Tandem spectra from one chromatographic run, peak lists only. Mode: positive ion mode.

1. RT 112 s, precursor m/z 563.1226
Mz = { 98.9766, 143.0029, 158.9962, 167.0721, 170.9990, 177.0093, 185.0149, 189.0093, 198.0872, 201.0095, 203.0251, 219.0171, 237.0277, 295.0531, 313.0648, 403.0914, 427.0926, 445.1101, 517.1226, 518.1256, 535.1326, 563.1291 };
intensity = { 10, 10, 22, 12, 8, 12, 11, 9, 20, 10, 9, 27, 23, 9, 13, 32, 21, 8, 100, 22, 17, 14 };

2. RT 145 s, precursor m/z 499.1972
Mz = { 85.0297, 87.0455, 89.0604, 97.0297, 109.0300, 121.0296, 127.0405, 133.0858, 137.0608, 139.0408, 151.0389, 152.0441, 153.0182, 153.0563, 154.0217, 155.0358, 171.0284, 181.0499, 185.0808, 297.0650, 315.0752, 499.1918 };
intensity = { 4, 5, 8, 7, 5, 4, 7, 7, 4, 5, 22, 4, 82, 7, 8, 6, 12, 8, 24, 7, 4, 100 };

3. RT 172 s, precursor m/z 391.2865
Mz = { 89.0602, 99.0445, 123.0806, 125.0962, 149.0233, 150.0267, 167.0339, 347.1739 };
intensity = { 5, 4, 4, 5, 100, 10, 11, 20 };

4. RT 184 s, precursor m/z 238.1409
Mz = { 81.0704, 89.0601, 93.0702, 95.0496, 95.0859, 99.0445, 105.0702, 107.0859, 109.0651, 109.1015, 111.0444, 111.0806, 121.1014, 123.0806, 133.1011, 153.0909, 161.0960, 193.1220, 203.1065, 221.1172, 221.1534, 238.1449 };
intensity = { 10, 16, 12, 12, 10, 11, 9, 11, 13, 9, 12, 11, 10, 18, 12, 13, 9, 9, 9, 14, 9, 100 };

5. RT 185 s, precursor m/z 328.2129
Mz = { 81.0704, 93.0703, 95.0497, 95.0860, 99.0445, 107.0859, 109.0650, 109.1015, 121.1014, 123.0807, 123.1170, 125.0962, 127.0756, 127.1120, 149.0961, 155.1065, 177.0676, 183.1013, 189.1299, 275.2048, 287.1471, 328.2114 };
intensity = { 61, 50, 42, 78, 100, 96, 52, 55, 52, 68, 56, 94, 43, 65, 51, 54, 49, 78, 46, 47, 52, 43 };

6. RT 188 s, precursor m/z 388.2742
Mz = { 81.0704, 89.0603, 93.0703, 95.0496, 95.0861, 99.0444, 107.0860, 109.0651, 111.0807, 121.1014, 123.0807, 125.0963, 127.0754, 133.0861, 163.1115, 165.0908, 183.1015, 291.1958, 307.1913, 309.2060, 321.0680, 325.2000 };
intensity = { 53, 76, 44, 50, 50, 100, 65, 58, 49, 51, 58, 81, 44, 47, 49, 43, 50, 42, 63, 81, 75, 61 };

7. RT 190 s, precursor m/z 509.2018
Mz = { 89.0603, 181.0493, 251.0618, 269.0728, 270.0758, 287.0833, 288.0861, 305.0939, 445.1596, 463.1703, 464.1725, 481.1838 };
intensity = { 7, 6, 6, 46, 5, 100, 11, 10, 10, 32, 6, 4 };

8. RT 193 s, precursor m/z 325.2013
Mz = { 81.0705, 83.0498, 93.0704, 95.0495, 95.0860, 97.0654, 99.0446, 101.0601, 107.0858, 109.0651, 109.1016, 111.0810, 119.0858, 121.1016, 123.0807, 125.0963, 133.1014, 137.0597, 149.0961, 163.0754, 181.0496, 325.2043 };
intensity = { 63, 48, 65, 50, 73, 48, 100, 46, 64, 63, 47, 46, 50, 57, 69, 64, 50, 53, 51, 61, 63, 74 };

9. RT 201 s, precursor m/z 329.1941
Mz = { 81.0705, 95.0870, 97.0664, 97.1016, 107.0872, 110.0605, 123.0822, 123.1187, 125.0600, 125.0964, 127.0772, 137.0602, 169.0861, 177.0547, 189.1149, 209.1172, 211.1447, 295.1587, 295.1957, 313.1704, 315.0919, 329.1932 };
intensity = { 6, 5, 7, 6, 7, 5, 5, 7, 7, 8, 4, 4, 5, 5, 9, 10, 6, 7, 6, 7, 11, 100 };

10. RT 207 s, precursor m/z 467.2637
Mz = { 81.0705, 83.0861, 87.0447, 89.0603, 95.0495, 95.0858, 97.1017, 99.0446, 107.0858, 109.0652, 123.0435, 123.0805, 125.0962, 133.0863, 151.0751, 189.1143, 225.0732, 227.1275, 245.1417, 251.1249, 449.2544, 467.2607 };
intensity = { 14, 15, 11, 22, 12, 11, 15, 18, 13, 16, 12, 16, 24, 14, 15, 12, 19, 18, 15, 27, 14, 100 };

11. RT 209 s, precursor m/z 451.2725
Mz = { 81.0705, 89.0603, 93.0703, 95.0495, 95.0861, 99.0446, 107.0859, 109.0653, 111.0809, 123.0442, 123.0807, 125.0963, 133.0859, 137.0597, 149.0964, 165.0904, 227.1270, 251.1250, 335.1852, 393.2254, 433.2587, 451.2698 };
intensity = { 4, 6, 3, 3, 4, 5, 5, 4, 3, 3, 4, 6, 4, 5, 3, 3, 3, 4, 7, 7, 6, 100 };

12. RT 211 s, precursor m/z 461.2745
Mz = { 81.0707, 83.0497, 85.0653, 89.0603, 93.0704, 95.0496, 97.0653, 99.0446, 107.0859, 109.0664, 109.1016, 111.0807, 123.0442, 123.0805, 125.0963, 133.0863, 149.0595, 149.0960, 153.0911, 165.0932, 227.1278, 461.2723 };
intensity = { 3, 3, 2, 5, 3, 3, 3, 5, 4, 3, 2, 3, 2, 3, 6, 2, 2, 2, 3, 2, 3, 100 };

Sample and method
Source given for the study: environmental samples
Mass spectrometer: Q Exactive
Preparation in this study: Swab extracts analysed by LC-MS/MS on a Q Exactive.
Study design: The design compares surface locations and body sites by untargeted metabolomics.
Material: car surface swab
Area: Driver
Data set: MS Human habitat Group 3
